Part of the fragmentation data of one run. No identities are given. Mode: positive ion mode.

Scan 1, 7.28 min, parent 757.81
248.65 4
266.68 5
268.86 5
280.70 5
282.50 7
298.37 100
311.51 6
312.49 10
344.49 4
357.94 26
358.63 33
372.50 4
414.79 16
428.69 46
440.76 4
444.57 5
460.64 6
502.68 69
758.13 7

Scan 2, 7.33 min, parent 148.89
104.74 2
116.54 10
119.19 2
134.35 4
148.87 100

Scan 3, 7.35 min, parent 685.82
354.79 4
355.83 9
356.57 6
358.25 15
359.28 7
360.49 17
373.48 5
428.74 58
429.74 100
430.77 61
444.85 5
446.40 6
461.56 5
667.41 4

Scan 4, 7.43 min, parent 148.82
72.55 2
100.16 2
104.86 1
106.74 1
115.64 1
116.68 8
128.86 1
130.65 7
134.34 1
148.82 100

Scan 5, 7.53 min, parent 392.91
112.64 5
148.85 88
149.91 45
150.95 8
166.69 44
167.64 10
168.60 4
180.66 4
260.31 49
261.43 68
278.67 76
279.68 100
280.72 22

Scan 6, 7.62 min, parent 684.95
354.78 10
355.71 5
357.83 8
358.56 16
359.53 17
428.73 100
429.76 64
445.76 4
666.62 5
684.75 16

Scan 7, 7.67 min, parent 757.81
268.93 5
280.77 23
282.60 18
298.39 100
354.62 10
357.37 4
358.36 21
414.66 9
428.64 43
502.65 74
712.74 4
758.16 6

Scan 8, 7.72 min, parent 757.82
238.45 5
266.74 7
280.84 13
282.61 9
294.80 5
297.41 4
298.36 100
354.61 5
358.54 7
414.82 6
428.73 38
502.69 55

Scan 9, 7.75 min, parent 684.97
355.05 6
357.57 5
358.55 16
359.42 6
427.97 5
428.72 100
429.78 75
666.50 4
684.92 18

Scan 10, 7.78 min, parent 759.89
266.82 11
267.86 8
280.53 10
281.89 14
282.81 11
283.56 5
284.50 5
297.01 7
297.85 15
298.48 100
299.49 60
300.36 28
312.41 6
313.20 4
355.74 5
358.37 25
359.50 11
414.86 12
416.74 10
428.74 29
429.77 46
430.75 39
461.49 4
502.81 53
503.73 67
504.76 43
518.77 5
519.69 6
563.05 4
741.74 16
757.98 7
759.70 9

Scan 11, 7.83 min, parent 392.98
112.43 10
113.59 6
148.82 98
149.87 79
150.81 14
163.68 5
166.64 34
167.70 17
168.64 7
259.49 6
260.41 45
261.37 62
262.46 9
277.82 6
278.72 70
279.64 100
280.74 26

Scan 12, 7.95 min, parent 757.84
266.77 5
280.82 13
282.40 15
294.88 7
296.37 6
298.41 100
312.53 5
324.67 4
344.66 5
354.72 7
358.45 32
372.52 4
414.81 8
428.73 26
502.66 56
757.89 7

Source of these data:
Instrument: LCQ Advantage
Sample: run type: medium control; treatment: untreated
Title: Biofilm inhibitor taurolithocholic acid alters colony morphology, specialized metabolism, and virulence of Pseudomonas aeruginosa
Accession: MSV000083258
